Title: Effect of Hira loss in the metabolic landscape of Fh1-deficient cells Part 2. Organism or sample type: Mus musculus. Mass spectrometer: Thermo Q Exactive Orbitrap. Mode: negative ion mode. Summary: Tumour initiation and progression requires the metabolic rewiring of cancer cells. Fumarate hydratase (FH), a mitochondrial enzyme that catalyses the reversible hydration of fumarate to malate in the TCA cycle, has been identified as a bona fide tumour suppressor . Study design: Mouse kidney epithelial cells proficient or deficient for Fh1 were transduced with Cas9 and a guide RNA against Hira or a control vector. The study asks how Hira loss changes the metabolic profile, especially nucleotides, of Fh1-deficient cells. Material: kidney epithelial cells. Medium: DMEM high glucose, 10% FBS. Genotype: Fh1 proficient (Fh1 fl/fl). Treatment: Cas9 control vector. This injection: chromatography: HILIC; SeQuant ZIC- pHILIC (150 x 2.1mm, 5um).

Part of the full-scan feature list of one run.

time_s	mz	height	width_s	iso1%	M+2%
381	362.150	2.1e5	20	17	-
381	213.036	8.1e4	16	-	-
381	224.093	7.5e4	97	-	-
383	321.167	6.2e5	16	17	-
383	242.080	3.1e5	34	-	-
384	311.116	5.6e5	15	15	-
384	214.057	1.8e5	21	-	-
384	310.119	1.4e5	15	-	-
384	187.061	1.0e5	144	-	-
384	280.104	8.5e4	20	-	-
385	103.999	4.6e5	50	-	-
385	389.194	3.9e5	19	19	-
385	173.043	1.6e5	18	-	-
385	227.093	1.0e5	153	-	-
385	95.025	7.6e4	137	-	-
385	265.074	7.6e4	19	-	-
386	187.038	1.6e5	20	-	-
386	216.099	1.2e5	47	-	-
386	133.051	7.7e4	23	-	-
386	340.105	7.4e4	21	-	-
388	98.025	6.5e5	16	-	-
388	85.030	5.9e5	18	-	-
388	139.007	1.2e5	62	-	-
388	99.020	8.3e4	136	-	-
389	266.125	4.9e5	16	11	-
390	115.059	8.8e5	9	-	-
390	142.917	5.0e5	8	-	-
390	103.999	4.7e5	70	-	-
390	87.009	4.5e5	16	-	-
390	101.024	3.4e5	199	-	-
390	215.093	8.4e4	77	-	-
391	93.019	1.3e5	288	-	-
391	149.046	9.5e4	28	-	-
393	169.850	1.5e5	29	-	-
393	303.100	8.3e4	23	-	-
394	262.145	1.1e5	120	-	-
394	195.051	7.9e4	23	-	-
395	102.064	4.6e5	32	-	-
395	147.030	1.2e5	163	-	-
395	222.765	7.8e4	25	-	-
395	286.138	7.5e4	33	-	-
396	73.030	6.3e5	24	6	-
396	142.051	1.9e5	42	-	-
396	300.009	1.6e5	29	-	-
398	114.053	1.1e5	14	-	-
398	319.049	7.3e4	38	-	-
399	140.919	7.5e5	25	-	-
399	142.917	7.3e5	14	-	-
399	292.005	3.2e5	26	-	-
399	461.130	1.8e5	25	-	-
399	167.851	1.2e5	29	-	-
399	182.825	1.0e5	14	-	-
399	119.071	8.6e4	144	-	-
399	317.051	7.4e4	37	-	-
400	302.007	1.6e5	25	-	-
400	566.039	1.5e5	16	36	54
400	486.113	1.4e5	38	-	-
401	290.007	3.0e5	28	-	-
401	463.128	1.7e5	23	24	-
401	252.884	1.5e5	24	-	-
401	295.084	1.4e5	16	-	-
401	178.844	1.1e5	24	-	-
401	269.961	1.1e5	25	-	-
401	564.041	7.7e4	19	-	-
403	180.842	1.1e5	21	-	-
403	267.963	1.1e5	28	-	-
404	254.882	1.5e5	21	-	-
404	484.115	1.3e5	39	37	-
405	85.030	5.9e5	19	7	-
409	142.917	5.2e5	9	-	-
410	138.020	8.4e5	11	-	-
412	78.919	6.2e5	6	-	-
412	80.965	2.8e5	70	-	-
414	87.009	4.4e5	26	-	-
414	123.902	1.2e5	16	-	-
415	73.030	6.3e5	6	-	-
418	138.020	8.7e5	9	-	-
418	98.967	5.8e5	6	-	-
418	85.030	5.5e5	15	-	-
419	224.013	2.6e5	11	-	-
419	226.010	9.7e4	11	-	-
422	83.025	7.3e4	19	-	-
424	73.030	6.3e5	13	-	-
424	167.837	3.4e5	23	-	-
425	92.928	3.9e5	8	-	-
425	169.834	3.5e5	20	-	-
425	248.973	2.6e5	362	-	-
425	171.832	2.0e5	25	-	-
425	315.094	8.0e4	19	-	-
427	172.830	9.3e4	48	-	-
428	260.980	5.5e5	21	8	-
428	258.982	5.1e5	24	-	-
428	94.925	4.2e5	9	-	-
428	135.895	2.3e5	57	-	-
428	515.104	1.8e5	23	24	84
428	137.892	1.1e5	31	-	-
429	154.037	2.4e5	114	-	-
429	457.146	2.3e5	36	22	-
429	361.975	1.6e5	18	-	-
429	150.887	7.4e4	14	-	-
